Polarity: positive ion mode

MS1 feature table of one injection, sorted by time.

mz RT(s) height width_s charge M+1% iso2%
465.262 908 1.8e1 5 - - -
578.575 908 1.9e1 4 - - -
660.634 908 1.4e1 6 - - -
313.276 909 2.6e1 9 - - -
630.597 909 1.6e1 5 - - -
505.262 909 1.4e1 4 - - -
632.628 909 1.3e1 3 - - -
468.457 909 1.2e1 7 - - -
125.969 909 9.7e0 2 - - -
507.272 909 2.6e1 3 - - -
256.918 909 2.3e1 8 - - -
568.559 909 1.5e1 4 - - -
285.907 909 1.3e1 4 - - -
302.897 910 1.8e1 8 - - -
554.431 910 1.3e1 3 - - -
159.977 910 1.3e1 3 - - -
494.466 910 2.2e1 5 - - -
286.912 910 2.2e1 4 - - -
111.696 910 1.5e1 5 - - -
288.904 910 6.1e0 5 - - -
138.979 911 3.8e1 13 - - -
594.612 911 1.7e1 4 - - -
102.505 911 1.5e1 5 - - -
100.446 911 7.1e0 3 - - -
156.994 911 2.6e1 9 - - -
552.561 911 2.4e1 3 - - -
553.554 911 1.3e1 9 - - -
548.510 912 2.3e1 7 - - -
183.967 912 2.2e1 6 - - -
560.512 912 2.0e1 7 - - -
540.546 912 1.8e1 5 - - -
496.487 912 1.7e1 5 - - -
467.280 912 1.2e1 5 - - -
523.495 912 1.2e1 5 - - -
101.011 913 4.1e1 33 - - -
100.959 913 2.8e1 16 - - -
568.578 913 1.7e1 7 - - -
111.771 913 1.4e1 4 - - -
125.970 913 1.1e1 7 - - -
167.991 913 2.2e1 6 - - -
